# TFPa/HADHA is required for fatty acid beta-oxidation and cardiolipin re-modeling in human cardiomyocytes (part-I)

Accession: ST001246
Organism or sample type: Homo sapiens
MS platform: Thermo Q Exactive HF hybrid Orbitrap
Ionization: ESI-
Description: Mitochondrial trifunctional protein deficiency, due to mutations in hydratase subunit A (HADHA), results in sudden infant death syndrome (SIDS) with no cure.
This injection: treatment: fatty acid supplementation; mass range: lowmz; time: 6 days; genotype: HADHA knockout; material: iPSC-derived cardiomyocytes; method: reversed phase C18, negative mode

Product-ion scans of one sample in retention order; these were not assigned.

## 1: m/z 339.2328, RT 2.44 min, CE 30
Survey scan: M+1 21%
strong (>30%): 339.235 163.112

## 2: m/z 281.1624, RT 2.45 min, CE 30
strong (>30%): 281.249
weak (<5%): 281.324 281.307 281.177

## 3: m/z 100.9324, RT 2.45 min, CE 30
strong (>30%): 100.932 99.925

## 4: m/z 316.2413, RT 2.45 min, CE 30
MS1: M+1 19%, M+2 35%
strong (>30%): 184.043 217.586
medium (5-30%): 245.356 85.648 250.274 112.267

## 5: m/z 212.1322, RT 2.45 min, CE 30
strong (>30%): 148.112 146.097 141.001
medium (5-30%): 92.049 136.043 156.012

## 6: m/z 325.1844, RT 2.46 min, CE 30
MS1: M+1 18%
strong (>30%): 325.184
weak (<5%): 214.846 183.012 161.009 239.098 174.993 160.977 103.012

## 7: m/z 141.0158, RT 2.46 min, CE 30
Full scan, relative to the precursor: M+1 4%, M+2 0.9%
strong (>30%): 92.290

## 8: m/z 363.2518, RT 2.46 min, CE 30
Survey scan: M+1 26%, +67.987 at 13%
strong (>30%): 281.249
medium (5-30%): 363.252

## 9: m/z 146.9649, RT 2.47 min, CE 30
strong (>30%): 103.155 145.065

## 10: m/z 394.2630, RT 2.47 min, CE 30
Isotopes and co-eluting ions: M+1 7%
strong (>30%): 220.713 219.638 75.108 71.274 149.022 179.574 144.232 71.989

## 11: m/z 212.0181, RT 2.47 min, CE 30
strong (>30%): 148.112 146.097 92.049 141.000
medium (5-30%): 136.043 156.012 134.027

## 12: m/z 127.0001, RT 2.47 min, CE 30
strong (>30%): 109.031

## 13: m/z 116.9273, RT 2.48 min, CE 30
strong (>30%): 116.927
medium (5-30%): 99.925
weak (<5%): 90.008

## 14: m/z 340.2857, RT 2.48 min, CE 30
strong (>30%): 163.112 164.115

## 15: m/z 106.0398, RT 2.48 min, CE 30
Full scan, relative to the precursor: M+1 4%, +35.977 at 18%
strong (>30%): 106.040
weak (<5%): 90.009 70.029 80.626

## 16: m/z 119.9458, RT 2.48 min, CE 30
strong (>30%): 79.029 74.033

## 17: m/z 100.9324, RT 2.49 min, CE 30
strong (>30%): 100.932
weak (<5%): 97.070 78.096 74.051

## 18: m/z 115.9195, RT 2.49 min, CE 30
strong (>30%): 89.013 115.919
medium (5-30%): 99.925

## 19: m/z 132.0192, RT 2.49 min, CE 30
strong (>30%): 91.029 77.013
medium (5-30%): 77.735

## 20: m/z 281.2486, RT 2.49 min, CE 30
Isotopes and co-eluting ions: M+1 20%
strong (>30%): 281.249
weak (<5%): 70.310

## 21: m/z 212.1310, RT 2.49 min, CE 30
strong (>30%): 148.112 146.097
medium (5-30%): 141.001 92.049 156.012 136.043

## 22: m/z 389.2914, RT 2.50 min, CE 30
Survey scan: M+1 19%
strong (>30%): 219.307 224.934 217.491 77.791 127.289 86.201 103.030

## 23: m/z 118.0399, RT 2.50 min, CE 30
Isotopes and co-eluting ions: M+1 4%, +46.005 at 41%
strong (>30%): 118.040 91.029 100.925
medium (5-30%): 79.022

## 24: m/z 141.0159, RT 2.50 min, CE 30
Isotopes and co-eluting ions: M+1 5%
strong (>30%): 141.019 114.008 78.150 93.712 89.263

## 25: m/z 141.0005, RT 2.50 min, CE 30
strong (>30%): 74.195

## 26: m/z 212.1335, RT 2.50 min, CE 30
strong (>30%): 148.112 146.096
medium (5-30%): 92.049 141.000 156.011 136.043 134.027

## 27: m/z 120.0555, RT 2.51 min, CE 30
strong (>30%): 120.056
medium (5-30%): 120.020

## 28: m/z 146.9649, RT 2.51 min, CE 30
strong (>30%): 101.944 78.299

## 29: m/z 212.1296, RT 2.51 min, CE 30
strong (>30%): 148.112 146.097 92.049
medium (5-30%): 141.000 136.043 156.012

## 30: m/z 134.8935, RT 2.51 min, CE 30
strong (>30%): 134.894
medium (5-30%): 134.864

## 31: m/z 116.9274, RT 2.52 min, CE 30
strong (>30%): 116.927
medium (5-30%): 99.925
weak (<5%): 90.008

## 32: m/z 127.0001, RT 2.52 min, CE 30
strong (>30%): 123.183 91.961 118.686

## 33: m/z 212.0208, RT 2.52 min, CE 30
strong (>30%): 148.112 146.096
medium (5-30%): 141.000 92.049 156.012 136.043 134.027

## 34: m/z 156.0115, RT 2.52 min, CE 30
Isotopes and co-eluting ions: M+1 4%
strong (>30%): 156.012 92.049
weak (<5%): 129.045

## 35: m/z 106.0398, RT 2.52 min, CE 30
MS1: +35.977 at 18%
strong (>30%): 106.040
weak (<5%): 78.781 78.058 91.766

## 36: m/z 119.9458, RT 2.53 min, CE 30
strong (>30%): 93.008 105.066

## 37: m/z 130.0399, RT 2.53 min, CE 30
strong (>30%): 130.040 89.013
medium (5-30%): 99.345 85.057

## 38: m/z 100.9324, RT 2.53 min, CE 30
strong (>30%): 100.932 99.925
weak (<5%): 100.966 101.023

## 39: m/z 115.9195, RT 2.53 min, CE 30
strong (>30%): 89.013 115.920
medium (5-30%): 91.994

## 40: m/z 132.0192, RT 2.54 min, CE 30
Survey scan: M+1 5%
strong (>30%): 77.013 91.029 118.155
